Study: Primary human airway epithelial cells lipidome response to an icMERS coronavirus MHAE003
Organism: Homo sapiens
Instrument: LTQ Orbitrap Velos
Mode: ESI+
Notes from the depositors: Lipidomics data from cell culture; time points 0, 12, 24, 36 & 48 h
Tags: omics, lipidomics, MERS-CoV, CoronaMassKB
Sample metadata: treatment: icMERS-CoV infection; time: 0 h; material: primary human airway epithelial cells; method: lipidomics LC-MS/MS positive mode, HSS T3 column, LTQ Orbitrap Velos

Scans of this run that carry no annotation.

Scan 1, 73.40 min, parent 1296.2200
[708.9404,497]
[709.9250,411]
[735.0888,999]
[735.8967,581]
[737.0277,297]
[800.3551,262]
[982.3455,293]
[1044.2244,271]
[1182.7172,252]
[1279.1908,903]

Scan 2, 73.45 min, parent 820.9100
[506.5662,72]
[507.5692,144]
[535.6004,134]
[562.6290,154]
[563.6317,395]
[564.6356,129]
[591.6635,150]
[801.8985,256]
[802.9012,148]
[820.9126,999]

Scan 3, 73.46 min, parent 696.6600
[131.9816,820]
[318.8444,892]
[431.3460,903]
[610.3688,999]

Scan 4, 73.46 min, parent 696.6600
[323.3444,125]
[372.3757,260]
[636.8294,269]
[639.0412,244]
[642.9871,143]
[662.0747,132]
[677.9557,334]
[679.0187,999]
[679.9393,993]
[688.0403,279]

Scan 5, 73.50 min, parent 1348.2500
[713.0599,184]
[735.7924,173]
[736.9498,359]
[738.0603,271]
[746.9984,170]
[1244.8076,162]
[1288.7703,314]
[1330.7241,999]
[1331.9232,214]
[1340.0590,235]

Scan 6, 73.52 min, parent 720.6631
[151.1834,93]
[184.0730,999]
[214.8884,102]
[296.1817,91]
[369.3509,355]
[396.8462,83]
[622.0131,99]
[639.1429,100]
[701.6829,98]
[702.7911,114]

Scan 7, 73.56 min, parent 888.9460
[604.8104,158]
[606.9939,62]
[622.9113,49]
[776.1899,46]
[836.1730,54]
[843.2716,54]
[854.2346,326]
[870.4786,99]
[871.2064,402]
[872.1445,999]

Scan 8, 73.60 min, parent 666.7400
[648.0579,999]
[649.0730,140]

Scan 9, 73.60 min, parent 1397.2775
[765.9637,573]
[766.8735,462]
[793.0282,626]
[793.9697,383]
[794.9860,573]
[821.0632,999]
[835.0145,556]
[836.0938,891]
[849.0243,529]
[1379.8878,539]

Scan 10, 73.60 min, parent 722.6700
[106.9048,670]
[133.0857,944]
[184.0732,999]
[221.9092,549]
[238.9973,549]
[242.9679,566]
[365.3015,511]
[658.5027,527]
[666.7205,945]
[718.8251,645]

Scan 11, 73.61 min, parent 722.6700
[368.8121,109]
[372.3066,87]
[662.9730,209]
[663.8661,131]
[664.7197,107]
[665.9949,158]
[680.1681,87]
[704.2303,158]
[705.0928,540]
[705.9644,999]

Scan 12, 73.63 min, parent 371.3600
[116.9682,27]
[135.1162,9]
[147.1165,9]
[148.1196,13]
[195.0358,163]
[245.2179,11]
[268.9498,16]
[310.9967,17]
[329.0083,11]
[371.3583,999]

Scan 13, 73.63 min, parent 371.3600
[123.0242,249]
[124.1587,278]
[136.0180,431]
[136.9681,251]
[160.9892,359]
[162.2097,999]
[218.2550,208]
[230.1977,736]
[329.1980,655]
[352.7995,431]

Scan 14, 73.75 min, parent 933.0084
[605.8207,57]
[631.8286,49]
[633.8289,52]
[858.2191,55]
[873.4187,53]
[880.1833,212]
[898.1903,797]
[914.4658,83]
[915.4373,483]
[916.2411,999]

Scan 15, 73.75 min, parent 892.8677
[202.2484,113]
[565.8547,97]
[591.9437,99]
[593.9652,169]
[619.9204,279]
[834.9199,105]
[858.1664,172]
[874.3585,179]
[875.1853,875]
[876.2230,999]

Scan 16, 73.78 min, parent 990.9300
[578.7455,661]
[579.7204,485]
[606.7661,401]
[607.7504,371]
[689.8914,650]
[690.8862,810]
[691.8477,999]
[716.9227,448]
[717.8934,732]
[974.1904,705]

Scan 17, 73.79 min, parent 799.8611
[477.7603,113]
[547.7186,128]
[575.8912,104]
[617.9173,119]
[631.9727,137]
[646.0200,139]
[674.0193,140]
[715.9998,123]
[729.9886,102]
[782.0500,999]

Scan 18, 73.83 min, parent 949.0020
[550.7276,356]
[650.9753,409]
[665.0256,347]
[675.9888,310]
[677.0059,317]
[678.0668,393]
[678.9690,668]
[819.2313,468]
[932.2590,999]
[933.2056,366]

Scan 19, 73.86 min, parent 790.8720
[184.0732,78]
[286.3098,25]
[296.3290,14]
[300.3258,70]
[328.3557,19]
[356.3888,47]
[534.5980,53]
[592.6752,123]
[772.8680,34]
[790.8735,999]

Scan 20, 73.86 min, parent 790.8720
[534.7653,45]
[592.8865,999]
[605.7476,575]
[772.9473,475]
[774.0231,877]

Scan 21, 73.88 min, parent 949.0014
[592.9946,543]
[649.9083,221]
[663.9365,173]
[675.8994,271]
[677.8635,680]
[884.3278,169]
[896.2019,201]
[914.3478,252]
[931.2938,999]
[932.1949,480]

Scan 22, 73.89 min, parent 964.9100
[577.7366,287]
[578.7329,591]
[579.7369,419]
[662.8427,380]
[663.8535,456]
[664.8540,569]
[665.8405,435]
[689.8941,302]
[690.8911,999]
[691.8604,820]

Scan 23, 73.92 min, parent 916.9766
[594.8901,82]
[651.0430,61]
[864.2148,112]
[881.3977,61]
[882.2327,999]
[899.3342,143]
[900.2633,336]

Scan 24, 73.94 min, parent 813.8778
[547.7281,135]
[589.7999,161]
[631.9316,138]
[645.9844,146]
[659.9891,140]
[674.0222,137]
[715.9539,165]
[730.0808,136]
[758.1135,189]
[796.1016,999]

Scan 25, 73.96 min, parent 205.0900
[136.1289,152]
[149.1787,999]
[177.1974,197]
[188.1715,602]

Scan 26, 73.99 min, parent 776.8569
[184.0731,990]
[272.2946,107]
[296.3305,52]
[300.3256,212]
[356.3871,54]
[776.8588,999]

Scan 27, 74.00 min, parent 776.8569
[184.1282,78]
[758.4507,76]
[759.0874,358]
[760.1128,999]

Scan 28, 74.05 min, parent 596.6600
[359.1622,999]
[400.7296,152]
[442.7500,264]
[577.9167,378]
[578.7048,734]
[579.7271,214]

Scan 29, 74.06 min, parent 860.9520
[548.9116,57]
[576.8433,60]
[577.8348,50]
[801.0948,42]
[826.1558,44]
[843.1150,704]
[844.1292,999]

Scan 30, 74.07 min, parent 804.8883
[184.0732,189]
[272.2949,21]
[282.3153,30]
[296.3309,73]
[300.3259,328]
[328.3573,20]
[356.3877,17]
[786.8775,37]
[804.8895,999]

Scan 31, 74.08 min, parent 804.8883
[184.1356,171]
[301.2104,59]
[548.8904,53]
[663.8972,62]
[787.0848,999]
[788.0189,160]

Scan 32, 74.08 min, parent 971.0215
[95.0856,999]
[97.1014,943]
[106.9034,513]
[109.1012,935]
[111.1174,418]
[123.1167,684]
[184.0728,604]
[256.0159,402]
[952.9921,418]
[954.0101,805]

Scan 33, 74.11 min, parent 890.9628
[201.2099,53]
[828.2452,44]
[838.1825,40]
[856.1958,101]
[872.5264,113]
[873.2449,158]
[874.2096,999]

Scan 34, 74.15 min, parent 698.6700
[553.8793,138]
[566.9087,212]
[567.8995,190]
[580.9411,342]
[581.8942,764]
[638.0478,138]
[639.0479,195]
[640.5860,264]
[680.7580,999]
[681.7687,466]

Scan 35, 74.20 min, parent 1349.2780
[685.6308,248]
[734.7311,238]
[984.4008,214]
[1206.8501,212]
[1254.5470,237]
[1263.8721,236]
[1290.4008,317]
[1314.7701,470]
[1318.9403,298]
[1332.6215,999]

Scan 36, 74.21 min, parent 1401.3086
[663.0205,200]
[797.3936,167]
[816.0651,179]
[842.1510,175]
[1314.9082,166]
[1329.6162,180]
[1342.7075,218]
[1366.8398,220]
[1383.9286,453]
[1384.9111,999]

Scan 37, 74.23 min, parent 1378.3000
[736.8336,295]
[737.8731,265]
[764.8341,826]
[765.9279,504]
[792.9447,495]
[794.0426,272]
[1318.8560,504]
[1359.8580,758]
[1360.7513,999]
[1361.7213,279]

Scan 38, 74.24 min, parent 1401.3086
[738.2151,145]
[740.8920,126]
[787.9032,140]
[823.0631,180]
[841.2954,292]
[1341.8715,134]
[1342.8147,142]
[1382.9342,432]
[1383.8573,999]
[1392.9625,183]

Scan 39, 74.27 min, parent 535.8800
[149.0450,292]
[281.0510,549]
[284.3304,186]
[285.3346,215]
[299.0614,999]
[344.9762,130]
[359.0273,143]
[415.0356,459]
[417.8561,344]
[476.8694,676]

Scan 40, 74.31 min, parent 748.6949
[142.0988,42]
[160.0823,42]
[184.0732,999]
[190.2069,53]
[243.1844,44]
[286.9976,42]
[360.4397,50]
[418.8697,48]
[493.8537,53]
[668.9411,47]

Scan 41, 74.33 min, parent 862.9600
[171.1121,27]
[184.0730,79]
[300.3264,17]
[548.6135,18]
[549.6161,29]
[605.6810,23]
[774.8403,14]
[843.9364,56]
[844.9449,52]
[862.9636,999]

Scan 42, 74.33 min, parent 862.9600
[591.7789,41]
[803.0667,65]
[826.9388,44]
[844.2268,330]
[845.3596,767]
[846.1727,999]

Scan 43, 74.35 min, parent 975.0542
[651.9272,91]
[675.8162,348]
[701.9617,75]
[718.1075,88]
[719.0400,72]
[922.4022,180]
[940.3334,706]
[956.4851,107]
[957.4150,327]
[958.2969,999]

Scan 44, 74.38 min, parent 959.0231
[906.2360,116]
[923.6121,86]
[924.2855,999]
[940.2843,59]
[941.2598,153]
[942.2560,313]

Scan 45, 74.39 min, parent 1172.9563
[667.5936,118]
[668.7267,119]
[920.0345,357]
[920.9628,999]
[1047.0580,138]
[1077.4694,111]
[1113.1509,154]
[1117.3680,304]
[1154.7275,133]
[1155.6454,387]

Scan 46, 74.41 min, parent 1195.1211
[892.2330,102]
[1022.4591,80]
[1135.7354,344]
[1140.7477,85]
[1149.7225,87]
[1159.6122,124]
[1163.7692,98]
[1176.7145,166]
[1177.6437,999]
[1178.5168,671]

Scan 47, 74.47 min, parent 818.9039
[156.1376,15]
[184.0731,210]
[258.2785,11]
[296.3318,12]
[300.3249,45]
[338.3766,13]
[356.3871,48]
[562.6291,27]
[800.8933,36]
[818.9047,999]

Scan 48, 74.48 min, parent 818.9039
[184.2393,63]
[562.8176,56]
[633.8447,73]
[759.1365,41]
[773.2144,43]
[801.0107,543]
[802.1133,999]

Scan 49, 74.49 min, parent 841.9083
[575.7760,92]
[589.8491,124]
[603.9259,93]
[645.8762,100]
[674.0216,95]
[687.9152,119]
[715.9620,103]
[758.0094,165]
[772.1365,94]
[824.1403,999]

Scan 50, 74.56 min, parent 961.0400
[908.3406,101]
[926.2305,999]
[942.2268,41]
[943.2793,159]
[944.2366,871]

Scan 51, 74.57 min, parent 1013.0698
[954.4382,146]
[956.2928,115]
[958.2637,130]
[968.3835,79]
[978.2511,136]
[979.3199,81]
[982.4462,67]
[995.6187,133]
[996.3677,999]
[997.4546,305]

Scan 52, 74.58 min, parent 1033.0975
[95.0854,139]
[115.0753,146]
[184.0731,999]
[234.0186,95]
[249.8111,90]
[356.1385,89]
[490.0317,89]
[568.6743,105]
[831.4876,91]
[918.3568,88]

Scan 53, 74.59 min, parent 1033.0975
[606.8289,269]
[732.0469,376]
[733.0184,314]
[734.0197,473]
[760.0814,215]
[984.2963,226]
[998.2849,285]
[1000.0977,636]
[1015.2726,999]
[1016.3107,702]

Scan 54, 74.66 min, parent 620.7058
[620.2483,114]
[620.9841,999]

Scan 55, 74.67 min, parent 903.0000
[590.9047,46]
[594.8916,79]
[603.7550,490]
[666.0487,60]
[667.0374,108]
[844.9880,108]
[868.2339,80]
[884.2754,177]
[885.2614,494]
[886.2200,999]

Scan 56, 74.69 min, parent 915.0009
[817.2134,68]
[855.1926,95]
[857.1718,130]
[873.2900,61]
[879.2491,72]
[880.2816,302]
[883.2294,109]
[896.2996,174]
[897.2355,999]
[898.2177,480]

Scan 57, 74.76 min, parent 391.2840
[113.1323,255]
[149.0988,826]
[167.0339,139]
[261.2233,140]
[279.2692,999]
[373.3642,79]

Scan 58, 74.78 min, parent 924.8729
[518.7426,83]
[651.9453,224]
[865.4972,196]
[866.6958,116]
[880.3523,79]
[893.2188,343]
[894.3480,103]
[906.2738,490]
[907.2318,999]
[908.2273,182]

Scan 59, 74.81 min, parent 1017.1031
[715.9359,132]
[718.1323,150]
[957.1715,145]
[960.4167,73]
[964.4518,128]
[975.2227,76]
[981.2942,151]
[982.3795,252]
[999.3401,999]
[1000.4727,680]

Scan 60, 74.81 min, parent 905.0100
[184.0711,75]
[356.3883,95]
[577.6468,75]
[591.6607,158]
[594.6517,70]
[595.6590,165]
[605.5502,130]
[648.5776,145]
[886.0037,106]
[905.0154,999]

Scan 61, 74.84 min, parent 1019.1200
[109.1012,700]
[117.0410,562]
[352.1753,661]
[440.4488,759]
[637.7096,678]
[703.6277,572]
[717.6917,831]
[745.7025,999]
[751.2919,647]
[942.3508,685]

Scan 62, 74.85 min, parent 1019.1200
[551.7604,95]
[579.7080,148]
[605.7278,132]
[607.7827,166]
[633.8155,100]
[689.9148,129]
[717.9047,396]
[745.9781,349]
[1001.3734,999]
[1002.2400,153]

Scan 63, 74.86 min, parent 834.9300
[272.2947,390]
[273.2980,275]
[296.3310,271]
[300.3257,999]
[301.3292,769]
[328.3570,339]
[329.3605,272]
[356.3883,346]
[357.3918,352]
[834.9329,916]

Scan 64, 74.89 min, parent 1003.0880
[929.4443,94]
[943.2385,170]
[950.4098,126]
[967.6696,98]
[968.4236,999]
[971.3661,123]
[984.8029,361]
[985.6316,875]
[986.3839,804]
[994.0482,84]

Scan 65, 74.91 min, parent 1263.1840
[415.2894,51]
[519.7731,45]
[688.0629,45]
[836.0634,54]
[890.2053,46]
[1036.3213,46]
[1096.3842,86]
[1203.5815,83]
[1205.7135,88]
[1246.2856,999]

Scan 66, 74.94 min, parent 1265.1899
[612.8069,66]
[669.1348,58]
[922.2274,96]
[1092.5640,64]
[1205.1681,81]
[1207.6302,67]
[1235.3748,65]
[1247.1106,292]
[1247.8785,574]
[1248.6228,999]

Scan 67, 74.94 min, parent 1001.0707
[109.1016,580]
[184.0728,999]
[271.3221,460]
[299.8294,449]
[316.8409,439]
[344.3044,480]
[529.4538,437]
[538.5874,755]
[551.2734,550]
[668.5735,497]

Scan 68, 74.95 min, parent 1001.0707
[538.7034,74]
[927.3804,127]
[941.3900,103]
[948.3096,137]
[965.1334,105]
[966.2900,999]
[969.4542,68]
[982.7966,92]
[983.4828,392]
[984.4493,208]

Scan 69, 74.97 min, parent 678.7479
[301.2162,100]
[440.7010,121]
[524.8173,107]
[548.7675,177]
[590.7766,275]
[622.9250,113]
[634.9550,113]
[660.0116,114]
[660.9938,999]
[661.8859,771]

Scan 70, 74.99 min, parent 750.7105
[128.1222,608]
[155.8770,584]
[184.0731,999]
[270.2600,717]
[328.9884,632]
[437.6558,693]
[535.9608,682]
[573.3135,566]
[652.5181,635]

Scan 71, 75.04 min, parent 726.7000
[363.4062,144]
[364.3522,666]
[390.4694,321]
[594.8248,131]
[595.9150,141]
[608.8881,573]
[609.8740,999]
[708.1779,114]
[708.8234,332]
[709.7930,203]

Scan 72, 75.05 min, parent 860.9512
[111.1160,31]
[184.0733,204]
[282.3147,94]
[300.3257,744]
[328.3566,50]
[338.3780,70]
[356.3880,488]
[683.2507,35]
[842.9334,42]
[860.9491,999]

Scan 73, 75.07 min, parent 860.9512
[300.3688,168]
[801.0007,64]
[842.1586,88]
[843.1775,259]
[844.1420,999]

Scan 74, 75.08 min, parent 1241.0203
[680.8831,175]
[987.1007,65]
[1181.4695,175]
[1183.5498,123]
[1196.8591,110]
[1206.0247,82]
[1209.5203,94]
[1222.7395,396]
[1223.4530,999]
[1224.3826,130]

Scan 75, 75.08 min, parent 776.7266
[97.1009,43]
[184.0732,999]
[268.2982,66]
[270.3152,87]
[272.2943,67]
[296.3315,67]
[300.3260,159]
[758.8386,46]

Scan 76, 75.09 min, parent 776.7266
[184.0873,120]
[492.8297,130]
[520.8374,140]
[716.6339,139]
[721.0341,123]
[731.1074,101]
[733.7781,169]
[758.2373,210]
[758.9856,772]
[759.9734,999]

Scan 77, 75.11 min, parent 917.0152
[577.9238,47]
[594.9261,54]
[632.8271,67]
[829.8124,48]
[857.3021,70]
[881.1664,48]
[882.1533,155]
[898.5857,153]
[899.3932,764]
[900.2550,999]

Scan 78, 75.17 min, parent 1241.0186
[639.6616,316]
[666.8110,620]
[694.8196,512]
[1089.6304,318]
[1115.3606,405]
[1183.4979,498]
[1184.5731,483]
[1207.5724,515]
[1224.8240,518]
[1225.5052,999]

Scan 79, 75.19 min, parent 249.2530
[132.1297,999]

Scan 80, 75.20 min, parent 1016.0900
[942.2113,61]
[956.5968,89]
[960.4221,162]
[963.3282,90]
[971.3624,96]
[981.3074,398]
[983.7330,56]
[998.2612,999]
[999.4169,961]
[1000.3699,55]

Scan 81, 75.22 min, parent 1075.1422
[817.3151,87]
[998.1544,503]
[1004.3828,94]
[1010.4014,196]
[1015.3781,117]
[1028.1023,999]
[1030.6973,90]
[1040.4535,144]
[1057.4146,455]
[1058.4001,285]

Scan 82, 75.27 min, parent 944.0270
[885.1279,89]
[909.0668,41]
[910.2745,116]
[926.5569,217]
[927.2993,572]
[928.2209,999]

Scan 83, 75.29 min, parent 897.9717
[505.7252,100]
[589.8141,111]
[645.9644,104]
[730.0018,121]
[744.1462,115]
[772.1910,117]
[800.2336,106]
[814.2002,125]
[842.1154,112]
[880.2256,999]

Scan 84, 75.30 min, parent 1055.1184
[803.8506,147]
[996.4344,219]
[998.3691,131]
[1009.6333,117]
[1020.4790,246]
[1021.4640,144]
[1024.1975,138]
[1037.6335,546]
[1038.4341,999]
[1039.4266,469]

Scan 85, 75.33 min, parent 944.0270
[856.6840,84]
[859.9897,75]
[884.1908,166]
[886.3119,223]
[894.3826,94]
[908.3452,137]
[909.2511,235]
[925.4305,259]
[926.3020,999]
[927.2474,838]

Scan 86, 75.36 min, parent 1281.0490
[694.9227,406]
[695.9148,723]
[1028.2131,228]
[1029.1139,346]
[1030.0380,999]
[1221.7238,247]
[1222.5977,695]
[1263.6721,857]
[1264.6729,595]
[1265.7721,276]

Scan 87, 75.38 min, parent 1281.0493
[694.9014,999]
[720.9810,170]
[1029.1482,370]
[1132.5116,167]
[1221.7183,246]
[1222.3962,153]
[1245.5862,156]
[1262.7437,193]
[1263.7556,526]
[1264.8162,156]

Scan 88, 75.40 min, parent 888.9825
[300.3680,100]
[592.9679,65]
[801.9348,117]
[828.5304,66]
[829.2001,89]
[845.1189,124]
[846.3102,64]
[854.3191,86]
[871.0332,721]
[872.1523,999]

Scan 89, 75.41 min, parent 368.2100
[102.9665,163]
[122.9519,162]
[199.2227,173]
[252.1022,122]
[258.3039,175]
[297.3273,130]
[308.1716,999]
[309.3409,501]
[310.2227,569]
[311.3460,281]

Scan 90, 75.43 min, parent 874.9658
[356.6791,61]
[590.9968,42]
[603.7880,44]
[618.9911,54]
[689.9680,101]
[857.1899,489]
[858.2484,999]

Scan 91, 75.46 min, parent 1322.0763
[1235.3256,79]
[1261.7031,138]
[1262.7683,271]
[1277.7540,103]
[1286.3198,141]
[1289.0677,111]
[1290.4375,152]
[1291.7114,106]
[1303.7302,999]
[1304.9175,511]

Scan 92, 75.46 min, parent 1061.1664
[118.8471,92]
[130.0172,94]
[143.0172,92]
[184.0731,999]
[244.2721,102]
[351.2134,108]
[499.9857,107]
[506.6165,116]
[540.9945,93]
[711.8188,97]

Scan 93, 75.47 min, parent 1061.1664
[1025.6338,84]
[1026.5736,55]
[1043.4545,999]
[1044.3824,41]

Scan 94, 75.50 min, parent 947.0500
[129.1631,463]
[183.9377,415]
[322.9781,408]
[327.2632,468]
[356.3896,999]
[398.7405,452]
[540.0142,409]
[561.8101,408]
[581.4225,442]
[901.8514,413]

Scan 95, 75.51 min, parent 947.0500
[887.2971,50]
[928.3053,73]
[929.2870,386]
[930.2708,999]

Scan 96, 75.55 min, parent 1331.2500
[463.7596,67]
[483.5782,65]
[666.0447,202]
[667.0881,75]
[954.2450,91]
[1022.2886,70]
[1158.5007,83]
[1312.9425,70]
[1313.7894,203]
[1314.6758,999]

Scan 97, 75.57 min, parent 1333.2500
[530.8609,48]
[620.8995,57]
[1024.4182,66]
[1160.4932,55]
[1272.6987,52]
[1273.7483,62]
[1275.0919,86]
[1314.9540,247]
[1315.7823,351]
[1316.6638,999]

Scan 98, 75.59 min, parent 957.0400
[859.2653,127]
[896.5232,83]
[897.4080,106]
[898.5764,81]
[900.3712,71]
[901.3125,86]
[922.2465,333]
[938.7086,311]
[939.4614,741]
[940.3472,999]

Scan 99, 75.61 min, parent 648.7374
[647.7260,133]
[648.4061,6]
[648.4573,7]
[648.5059,7]
[648.5534,6]
[648.7368,999]
[648.9069,6]
[648.9557,7]
[649.0042,6]
[649.0543,5]

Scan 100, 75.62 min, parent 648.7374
[648.1519,142]
[649.0314,999]
